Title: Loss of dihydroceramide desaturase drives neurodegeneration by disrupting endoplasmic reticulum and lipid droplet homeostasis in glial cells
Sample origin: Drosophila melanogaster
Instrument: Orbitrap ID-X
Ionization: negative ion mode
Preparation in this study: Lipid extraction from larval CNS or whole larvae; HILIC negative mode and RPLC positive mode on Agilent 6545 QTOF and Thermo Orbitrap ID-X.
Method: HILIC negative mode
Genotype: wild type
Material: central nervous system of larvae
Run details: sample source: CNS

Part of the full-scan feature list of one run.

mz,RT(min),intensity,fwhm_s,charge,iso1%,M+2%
118.051,2.16,6.9e3,57,-,-,-
109.041,2.16,5.9e3,17,-,-,-
133.041,2.16,5.8e3,43,-,-,-
114.056,2.16,5.4e3,26,-,-,-
137.024,2.16,4.5e3,18,-,-,-
100.986,2.16,4.2e3,17,-,-,-
115.040,2.16,3.2e3,15,-,-,-
118.030,2.16,1.9e3,48,-,-,-
80.975,2.16,1.7e3,50,-,-,-
93.008,2.20,2.1e4,7,-,-,-
255.229,2.20,1.8e4,59,-,-,-
227.202,2.20,1.0e4,74,-,-,-
132.929,2.20,9.0e3,72,-,-,-
253.218,2.20,8.7e3,70,-,-,-
68.013,2.20,8.3e3,50,-,-,-
172.958,2.20,7.8e3,22,-,-,-
143.108,2.20,6.4e3,29,-,-,-
172.063,2.20,5.4e3,43,-,-,-
102.056,2.20,5.2e3,18,-,-,-
241.217,2.20,5.1e3,72,-,-,-
142.917,2.20,5.0e3,7,-,-,-
235.954,2.20,4.9e3,48,-,-,-
102.020,2.20,3.8e3,15,-,-,-
123.056,2.20,3.3e3,39,-,-,-
185.082,2.20,3.2e3,35,-,-,-
336.327,2.20,3.0e3,72,-,-,-
130.929,2.20,2.9e3,81,-,-,-
86.025,2.20,2.6e3,7,-,-,-
138.019,2.20,2.0e3,24,-,-,-
257.240,2.20,2.0e3,31,-,-,-
156.030,2.20,1.7e3,26,-,-,-
130.931,2.23,2.1e4,100,-,-,-
80.916,2.23,9.1e3,7,-,-,-
129.056,2.23,5.9e3,31,-,-,-
142.051,2.23,4.1e3,7,-,-,-
155.046,2.23,4.0e3,29,-,-,-
162.031,2.23,3.5e3,17,-,-,-
99.045,2.23,3.4e3,17,-,-,-
150.056,2.23,2.8e3,41,-,-,-
74.991,2.23,2.7e3,22,-,-,-
104.035,2.23,1.8e3,54,-,-,-
103.004,2.23,1.8e3,39,-,-,-
335.902,2.23,1.7e3,50,-,-,-
154.947,2.26,7.0e3,28,-,-,-
125.035,2.26,5.1e3,13,-,-,-
95.980,2.29,2.1e4,70,1,14,-
80.916,2.29,9.7e3,9,-,-,-
148.040,2.29,7.9e3,18,-,-,-
136.943,2.29,7.2e3,11,-,-,-
78.918,2.29,6.7e3,15,-,-,-
96.009,2.29,6.6e3,50,-,-,-
110.025,2.29,5.8e3,44,-,-,-
140.919,2.29,5.7e3,13,-,-,-
147.030,2.29,5.1e3,24,-,-,-
109.041,2.29,4.9e3,11,-,-,-
252.884,2.29,3.8e3,19,-,-,-
269.249,2.29,3.7e3,72,-,-,-
254.882,2.29,3.6e3,19,-,-,-
124.040,2.29,3.5e3,31,-,-,-
180.842,2.29,2.6e3,15,-,-,-
164.071,2.29,2.5e3,13,-,-,-
256.232,2.29,1.9e3,104,-,-,-
182.047,2.29,1.7e3,26,-,-,-
172.958,2.32,6.2e3,19,-,-,-
336.899,2.32,5.4e3,53,-,-,-
142.917,2.32,4.9e3,11,-,-,-
115.076,2.32,3.6e3,30,-,-,-
169.849,2.32,2.7e3,17,-,-,-
86.025,2.32,2.5e3,11,-,-,-
178.844,2.32,2.4e3,19,-,-,-
127.040,2.32,2.1e3,50,-,-,-
133.051,2.32,1.8e3,104,-,-,-
118.927,2.35,3.0e3,26,-,-,-
99.926,2.38,1.8e4,31,-,-,-
116.934,2.38,1.5e4,148,-,-,-
105.046,2.38,4.6e3,48,-,-,-
85.004,2.38,4.6e3,28,-,-,-
118.041,2.38,4.4e3,11,-,-,-
132.056,2.38,3.5e3,30,-,-,-
144.020,2.38,2.5e3,35,-,-,-
108.045,2.38,2.2e3,33,-,-,-
110.036,2.38,2.1e3,28,-,-,-
298.914,2.38,1.8e3,37,-,-,-
273.883,2.38,1.8e3,22,-,-,-
283.259,2.41,1.4e4,15,-,-,-
117.928,2.41,1.3e4,30,-,-,-
272.883,2.41,6.9e3,30,-,-,-
169.098,2.41,5.8e3,35,-,-,-
109.942,2.41,5.8e3,11,-,-,-
92.022,2.41,5.7e3,84,-,-,-
187.097,2.41,4.2e3,20,-,-,-
100.986,2.41,4.2e3,13,-,-,-
135.045,2.41,4.1e3,20,-,-,-
170.997,2.41,4.0e3,11,-,-,-
144.056,2.41,3.3e3,11,-,-,-
99.925,2.41,2.9e3,28,-,-,-
94.030,2.41,2.9e3,19,-,-,-
213.150,2.41,2.5e3,39,-,-,-
339.927,2.41,2.4e3,59,-,-,-
164.046,2.41,2.3e3,28,-,-,-
